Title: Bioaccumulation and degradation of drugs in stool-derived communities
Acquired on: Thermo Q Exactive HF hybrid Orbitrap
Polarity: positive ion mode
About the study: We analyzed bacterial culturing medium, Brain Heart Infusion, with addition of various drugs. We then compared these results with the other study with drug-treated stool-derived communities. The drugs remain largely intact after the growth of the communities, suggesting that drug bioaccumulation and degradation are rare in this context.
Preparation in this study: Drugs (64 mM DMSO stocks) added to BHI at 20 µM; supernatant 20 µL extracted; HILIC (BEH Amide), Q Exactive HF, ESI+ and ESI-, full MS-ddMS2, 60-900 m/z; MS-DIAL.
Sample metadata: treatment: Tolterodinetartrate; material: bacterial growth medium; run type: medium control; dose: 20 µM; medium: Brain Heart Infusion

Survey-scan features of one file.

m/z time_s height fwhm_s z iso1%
268.1657 52 1.3e6 7 - -
509.1811 52 9.9e5 4 1 33
266.0903 52 9.5e5 4 - -
280.0375 52 7.7e5 4 - -
130.1592 52 7.2e5 8 - -
579.1428 52 3.8e5 2 - -
288.1918 52 3.2e5 6 - -
323.0802 52 2.1e6 6 - -
252.1496 52 1.5e6 6 1 22
328.0592 52 1.4e6 7 - -
398.0218 52 1.3e6 5 1 17
466.1405 52 1.1e6 5 1 25
74.5233 52 9.3e5 6 - -
369.0859 52 6.1e5 7 - -
223.1805 52 5.8e5 8 - -
113.1076 52 5.5e5 6 - -
360.0190 52 3.8e5 5 - -
171.0765 52 3.4e5 4 - -
360.0676 52 3.3e5 6 - -
177.1024 52 3.1e5 5 - -
368.2184 52 3.0e5 5 - -
136.0619 52 4.1e6 6 1 7
152.0707 52 1.1e6 10 - -
209.1286 52 8.4e5 5 - -
141.1023 52 7.9e5 6 - -
74.5247 52 6.5e5 6 - -
284.1007 52 5.9e5 6 - -
337.1394 52 5.2e5 4 - -
481.1384 52 4.9e5 4 - -
99.0556 53 3.3e6 4 - -
114.0552 53 3.0e6 3 - -
118.0653 53 1.8e6 19 - -
245.0959 53 1.2e6 2 - -
594.1427 53 3.5e5 3 - -
455.2615 53 1.1e6 4 1 18
467.2868 53 4.1e5 6 - -
270.1814 53 3.6e5 4 - -
224.1030 53 3.4e5 4 - -
170.0813 54 1.9e6 6 - -
257.1649 54 1.5e6 5 1 24
524.1804 54 1.1e6 5 1 28
177.1387 54 9.2e5 9 - -
79.0090 54 8.9e5 4 - -
233.1033 54 7.8e5 5 - -
470.2615 54 1.4e6 4 1 32
539.2396 54 6.9e5 3 - -
491.2592 54 6.8e5 4 1 29
127.0504 54 5.9e5 5 - -
243.1486 54 3.4e6 8 - -
114.0552 54 3.4e6 4 1 7
183.0952 54 3.0e6 6 - -
131.0816 54 2.0e6 5 - -
379.1065 54 8.0e5 5 - -
154.1591 54 5.6e5 10 - -
469.2776 54 5.4e5 5 - -
375.0674 54 4.5e5 4 - -
179.0452 54 4.0e5 3 - -
274.1186 55 5.6e5 6 - -
338.0798 55 2.8e6 5 1 18
245.0919 55 6.7e5 4 - -
539.1803 55 5.7e5 4 1 36
153.0636 55 3.7e5 3 - -
323.1269 55 3.3e5 15 - -
282.1198 56 2.0e6 5 - -
238.1339 56 1.8e6 7 - -
249.1346 56 1.1e6 6 - -
238.1187 56 9.5e5 5 - -
105.0702 56 7.8e5 9 - -
168.0656 56 5.2e5 5 - -
538.1964 56 5.1e5 4 - -
487.2588 56 4.6e5 7 - -
196.1082 56 3.7e5 6 - -
266.0517 56 3.6e5 5 - -
148.0969 56 3.3e5 5 - -
389.1004 56 3.2e5 2 - -
86.0968 56 3.1e6 2 - -
201.9911 56 1.2e6 4 - -
199.0871 56 6.7e5 9 - -
283.1088 56 6.2e5 11 - -
204.0868 56 4.1e6 6 1 8
215.0698 56 9.3e5 5 - -
193.0880 56 4.8e5 4 - -
144.0809 56 4.4e5 13 - -
103.9561 56 3.2e5 21 - -
331.9152 56 3.2e5 3 - -
385.2445 56 3.0e5 7 - -
261.1270 57 4.0e6 11 1 11
116.0708 57 3.3e6 7 1 5
197.1285 57 2.8e6 11 1 11
210.1144 57 1.6e6 5 - -
209.1649 57 1.5e6 13 - -
342.0750 57 7.5e5 5 - -
200.1395 57 4.9e5 7 - -
216.0769 57 3.6e5 6 - -
177.0772 57 3.2e5 3 - -
383.1013 57 3.1e5 6 - -
86.0968 57 4.2e6 2 - -
182.0813 57 3.0e6 8 1 10
192.0879 57 7.7e5 5 - -
209.1180 57 5.0e5 4 - -
